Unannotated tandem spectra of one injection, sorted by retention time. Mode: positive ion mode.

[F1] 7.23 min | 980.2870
VERY STRONG (50-100%): 980.277
STRONG (15-50%): 429.089 503.107 281.051 355.068
MEDIUM (4-15%): 221.084 207.034 504.108
WEAK (0-4%): 430.089 415.040

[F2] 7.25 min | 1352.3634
VERY STRONG (50-100%): 371.101
STRONG (15-50%): 355.070 445.120 429.089 281.050
MEDIUM (4-15%): 519.136 503.106 372.099 341.017 297.082

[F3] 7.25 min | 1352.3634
VERY STRONG (50-100%): 371.101 355.069
STRONG (15-50%): 445.120 429.089 281.049 341.017
MEDIUM (4-15%): 519.138 503.108 522.115 356.071

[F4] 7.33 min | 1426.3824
VERY STRONG (50-100%): 371.101 445.121
STRONG (15-50%): 355.070 429.088
MEDIUM (4-15%): 503.107 281.050 519.138 341.018 73.047 221.084

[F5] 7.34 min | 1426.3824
VERY STRONG (50-100%): 371.101 445.120 355.068 429.086
STRONG (15-50%): 281.053
MEDIUM (4-15%): 503.105 356.066 341.016 343.226 297.081

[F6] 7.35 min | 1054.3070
VERY STRONG (50-100%): 355.070 281.051
STRONG (15-50%): 221.085 429.090 503.107 1054.297
MEDIUM (4-15%): 295.103 356.071 415.037 207.033

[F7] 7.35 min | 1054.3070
VERY STRONG (50-100%): 1054.297
STRONG (15-50%): 355.070 429.089
MEDIUM (4-15%): 503.109 281.050 221.085 577.127 341.019
WEAK (0-4%): 369.123 1037.270

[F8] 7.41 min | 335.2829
VERY STRONG (50-100%): 89.058
STRONG (15-50%): 133.087 177.111 71.084

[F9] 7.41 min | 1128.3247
VERY STRONG (50-100%): 429.089 355.070
STRONG (15-50%): 281.051 221.084 1128.315 295.103 503.108
MEDIUM (4-15%): 207.030 356.070 73.047

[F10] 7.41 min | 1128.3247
VERY STRONG (50-100%): 1128.315
STRONG (15-50%): 429.090 355.069
MEDIUM (4-15%): 281.051 221.085 503.107
WEAK (0-4%): 295.103 577.121 1111.291 147.066

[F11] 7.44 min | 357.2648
VERY STRONG (50-100%): 357.262
STRONG (15-50%): 123.117

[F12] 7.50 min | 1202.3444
VERY STRONG (50-100%): 429.088 355.069 503.107
STRONG (15-50%): 281.050 221.084 295.104
MEDIUM (4-15%): 430.088 147.065 369.121 207.033

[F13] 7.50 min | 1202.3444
VERY STRONG (50-100%): 429.088 355.070 503.107
STRONG (15-50%): 281.050 221.083 207.031 295.103 430.088
MEDIUM (4-15%): 341.017 73.047

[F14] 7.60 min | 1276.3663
VERY STRONG (50-100%): 355.070 429.088 221.083 281.050 503.107
STRONG (15-50%): 295.102 369.121
MEDIUM (4-15%): 341.016 577.124 415.036

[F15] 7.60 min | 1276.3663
VERY STRONG (50-100%): 355.068 429.088
STRONG (15-50%): 503.106 221.084 281.050 295.100
MEDIUM (4-15%): 341.018 430.089 369.121 147.064

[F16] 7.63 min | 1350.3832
VERY STRONG (50-100%): 355.069 429.087 221.084 281.050
STRONG (15-50%): 503.107 295.104 369.122 207.033
MEDIUM (4-15%): 341.017 430.086

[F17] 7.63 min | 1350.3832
VERY STRONG (50-100%): 355.068 429.088
STRONG (15-50%): 281.050 503.107 295.103 356.073
MEDIUM (4-15%): 415.031 504.109 221.084 369.120

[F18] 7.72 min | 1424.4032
VERY STRONG (50-100%): 355.071 429.089 221.085 281.050
STRONG (15-50%): 503.108 295.104 341.016
MEDIUM (4-15%): 369.124 430.090 207.033

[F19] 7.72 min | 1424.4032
VERY STRONG (50-100%): 429.090 355.069 281.051 221.084
STRONG (15-50%): 295.103 503.106 369.124 341.018
MEDIUM (4-15%): 207.034 577.120

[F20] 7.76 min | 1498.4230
VERY STRONG (50-100%): 429.089 355.069 221.085 503.107 281.050
STRONG (15-50%): 295.102 369.120 341.019
MEDIUM (4-15%): 207.032 73.048

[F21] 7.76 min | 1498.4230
VERY STRONG (50-100%): 429.089 355.070 221.085
STRONG (15-50%): 281.050 295.101 503.110 207.029 369.127 577.127 341.016

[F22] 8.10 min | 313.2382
VERY STRONG (50-100%): 313.234
MEDIUM (4-15%): 62.059

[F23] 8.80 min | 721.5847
VERY STRONG (50-100%): 721.578
MEDIUM (4-15%): 137.107 397.273 347.296 398.271 357.150
WEAK (0-4%): 663.456 471.237 705.125

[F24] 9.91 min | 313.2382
VERY STRONG (50-100%): 313.234
MEDIUM (4-15%): 62.058 127.035
WEAK (0-4%): 278.217

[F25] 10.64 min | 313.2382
VERY STRONG (50-100%): 268.264
STRONG (15-50%): 181.135 87.046
MEDIUM (4-15%): 83.086

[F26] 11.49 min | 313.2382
VERY STRONG (50-100%): 313.234
MEDIUM (4-15%): 272.254 97.099 296.326 193.119

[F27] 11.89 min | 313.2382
VERY STRONG (50-100%): 313.235
MEDIUM (4-15%): 267.114
WEAK (0-4%): 272.255 109.100

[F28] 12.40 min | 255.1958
VERY STRONG (50-100%): 255.193
WEAK (0-4%): 191.174

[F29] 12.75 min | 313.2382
VERY STRONG (50-100%): 313.234
MEDIUM (4-15%): 62.061 211.126 139.137 193.120

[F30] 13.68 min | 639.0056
VERY STRONG (50-100%): 228.984
STRONG (15-50%): 392.989 64.978
MEDIUM (4-15%): 268.998
WEAK (0-4%): 104.993 186.995 474.994 229.984 310.989 393.992

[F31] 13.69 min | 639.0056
VERY STRONG (50-100%): 392.989 228.983 474.993
STRONG (15-50%): 556.997
MEDIUM (4-15%): 269.000 434.973 393.992 475.997 64.977
WEAK (0-4%): 186.997

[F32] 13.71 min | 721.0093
VERY STRONG (50-100%): 228.983 392.990
STRONG (15-50%): 268.998 474.991
MEDIUM (4-15%): 186.995 64.977 433.005 270.003 310.985
WEAK (0-4%): 434.010

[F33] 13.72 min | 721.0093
VERY STRONG (50-100%): 556.996 392.990 474.993
STRONG (15-50%): 228.983 638.999 268.998
MEDIUM (4-15%): 515.007 721.003 433.004 516.011

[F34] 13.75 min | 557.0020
VERY STRONG (50-100%): 228.984
STRONG (15-50%): 392.991
MEDIUM (4-15%): 64.979 474.995 268.999
WEAK (0-4%): 393.993 186.997 310.988 104.994 516.981

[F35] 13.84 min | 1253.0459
VERY STRONG (50-100%): 515.007 843.019 679.016 761.016 925.024
STRONG (15-50%): 1089.025 1007.027 433.006 597.012 926.032

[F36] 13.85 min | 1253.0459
VERY STRONG (50-100%): 843.022 1007.026 761.017 1089.023 1171.030
STRONG (15-50%): 515.005 844.020 433.003 925.022 597.009

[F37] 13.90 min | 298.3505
VERY STRONG (50-100%): 298.347
STRONG (15-50%): 135.002
WEAK (0-4%): 133.983

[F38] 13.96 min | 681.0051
VERY STRONG (50-100%): 434.978 598.984 516.980 517.011 268.997 352.974
STRONG (15-50%): 392.990 186.996 556.994 515.015

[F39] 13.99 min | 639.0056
VERY STRONG (50-100%): 392.990 228.984 474.992
STRONG (15-50%): 556.995
MEDIUM (4-15%): 268.998 393.995 433.004 104.990
WEAK (0-4%): 64.976 229.988

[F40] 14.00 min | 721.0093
VERY STRONG (50-100%): 228.984 392.990
STRONG (15-50%): 474.994
MEDIUM (4-15%): 64.978 268.997 434.976
WEAK (0-4%): 556.996 515.006 598.980 229.986

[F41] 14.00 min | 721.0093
VERY STRONG (50-100%): 556.996 474.993 392.991
STRONG (15-50%): 638.999 228.983 268.999
MEDIUM (4-15%): 721.001 433.006 515.003 475.994

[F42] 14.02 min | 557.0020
VERY STRONG (50-100%): 228.983
STRONG (15-50%): 392.990
MEDIUM (4-15%): 474.991 64.978 104.992
WEAK (0-4%): 268.998 229.989 186.997 434.974 310.983

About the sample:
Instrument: 6560 Q-TOF LC/MS
Preparation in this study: Lipid extraction of zebrafish liver; LC-MS/MS on an Agilent 6560 ion mobility Q-TOF, MS2 acquisition of pooled QC samples.
Study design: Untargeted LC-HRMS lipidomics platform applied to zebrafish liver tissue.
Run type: pooled QC
Title: Lipidomics of zebrafish liver tissues
Tags: lipidomics
Accession: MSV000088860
